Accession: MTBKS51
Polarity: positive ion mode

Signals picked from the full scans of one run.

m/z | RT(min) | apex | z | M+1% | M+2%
699.599 | 16.14 | 5.1e1 | - | - | -
353.286 | 16.14 | 5.1e1 | - | - | -
553.424 | 16.14 | 4.7e1 | - | - | -
598.597 | 16.14 | 4.5e1 | - | - | -
713.614 | 16.14 | 4.5e1 | - | - | -
675.639 | 16.14 | 4.3e1 | - | - | -
685.503 | 16.15 | 1.4e2 | - | - | -
512.399 | 16.15 | 1.4e2 | - | - | -
423.348 | 16.15 | 1.1e2 | - | - | -
437.364 | 16.15 | 8.7e1 | - | - | -
668.594 | 16.15 | 8.6e1 | - | - | -
555.440 | 16.15 | 7.3e1 | - | - | -
542.547 | 16.15 | 6.4e1 | - | - | -
689.646 | 16.15 | 4.5e1 | - | - | -
593.557 | 16.16 | 1.4e2 | - | - | -
610.602 | 16.16 | 1.3e2 | - | - | -
436.367 | 16.16 | 8.0e1 | - | - | -
450.388 | 16.16 | 8.0e1 | - | - | -
678.662 | 16.16 | 7.7e1 | - | - | -
273.165 | 16.16 | 7.3e1 | - | - | -
542.558 | 16.16 | 6.1e1 | - | - | -
724.627 | 16.16 | 4.6e1 | - | - | -
727.618 | 16.16 | 3.7e1 | - | - | -
678.225 | 16.16 | 3.7e1 | - | - | -
667.657 | 16.16 | 3.4e1 | - | - | -
476.404 | 16.17 | 8.7e1 | - | - | -
367.301 | 16.17 | 6.9e1 | - | - | -
700.543 | 16.17 | 6.4e1 | - | - | -
291.249 | 16.17 | 5.6e1 | - | - | -
511.380 | 16.17 | 4.8e1 | - | - | -
661.467 | 16.17 | 4.7e1 | - | - | -
397.326 | 16.17 | 4.7e1 | - | - | -
662.627 | 16.18 | 1.2e2 | - | - | -
357.254 | 16.18 | 1.2e2 | - | - | -
573.389 | 16.18 | 9.3e1 | - | - | -
569.565 | 16.18 | 8.8e1 | - | - | -
527.521 | 16.18 | 7.5e1 | - | - | -
103.957 | 16.18 | 5.3e1 | - | - | -
402.284 | 16.18 | 5.1e1 | - | - | -
732.704 | 16.18 | 3.4e1 | - | - | -
586.507 | 16.19 | 1.4e2 | - | - | -
573.405 | 16.19 | 1.3e2 | - | - | -
624.610 | 16.19 | 1.2e2 | - | - | -
561.487 | 16.19 | 1.2e2 | - | - | -
558.472 | 16.19 | 1.2e2 | - | - | -
598.502 | 16.19 | 1.1e2 | - | - | -
463.386 | 16.19 | 9.0e1 | - | - | -
411.350 | 16.19 | 8.1e1 | - | - | -
439.380 | 16.19 | 7.6e1 | - | - | -
426.390 | 16.19 | 6.8e1 | - | - | -
363.270 | 16.19 | 5.9e1 | - | - | -
570.586 | 16.19 | 4.9e1 | - | - | -
617.550 | 16.19 | 1.1e2 | - | - | -
468.437 | 16.19 | 9.9e1 | - | - | -
644.593 | 16.19 | 9.6e1 | - | - | -
497.471 | 16.19 | 8.2e1 | - | - | -
415.290 | 16.19 | 6.4e1 | - | - | -
669.577 | 16.19 | 5.0e1 | - | - | -
319.293 | 16.19 | 4.9e1 | - | - | -
284.285 | 16.19 | 3.8e1 | - | - | -
575.508 | 16.20 | 1.3e2 | - | - | -
686.509 | 16.20 | 1.1e2 | - | - | -
540.418 | 16.20 | 7.4e1 | - | - | -
434.358 | 16.20 | 5.3e1 | - | - | -
355.291 | 16.20 | 5.1e1 | - | - | -
711.596 | 16.20 | 4.7e1 | - | - | -
402.290 | 16.20 | 4.6e1 | - | - | -
389.275 | 16.20 | 4.4e1 | - | - | -
413.280 | 16.20 | 4.0e1 | - | - | -
395.330 | 16.20 | 3.7e1 | - | - | -
571.457 | 16.21 | 1.2e2 | - | - | -
610.596 | 16.21 | 1.2e2 | - | - | -
490.414 | 16.21 | 1.1e2 | - | - | -
613.512 | 16.21 | 1.1e2 | - | - | -
408.354 | 16.21 | 6.8e1 | - | - | -
541.420 | 16.21 | 6.7e1 | - | - | -
102.090 | 16.21 | 4.2e1 | - | - | -
567.549 | 16.22 | 1.2e2 | - | - | -
379.297 | 16.22 | 1.1e2 | - | - | -
455.390 | 16.22 | 1.0e2 | - | - | -
626.545 | 16.22 | 9.5e1 | - | - | -
585.487 | 16.22 | 9.0e1 | - | - | -
654.565 | 16.22 | 7.8e1 | - | - | -
568.444 | 16.22 | 6.7e1 | - | - | -
702.666 | 16.22 | 5.0e1 | - | - | -
195.121 | 16.22 | 3.4e1 | - | - | -
424.355 | 16.23 | 1.2e2 | - | - | -
519.443 | 16.23 | 1.0e2 | - | - | -
643.539 | 16.23 | 1.0e2 | - | - | -
527.414 | 16.23 | 9.6e1 | - | - | -
659.508 | 16.23 | 9.2e1 | - | - | -
574.408 | 16.23 | 7.3e1 | - | - | -
488.398 | 16.23 | 7.0e1 | - | - | -
556.552 | 16.23 | 6.5e1 | - | - | -
554.427 | 16.23 | 6.3e1 | - | - | -
790.574 | 16.23 | 6.2e1 | - | - | -
542.541 | 16.23 | 5.7e1 | - | - | -
710.620 | 16.23 | 5.3e1 | - | - | -
385.274 | 16.23 | 4.6e1 | - | - | -
640.655 | 16.23 | 3.4e1 | - | - | -
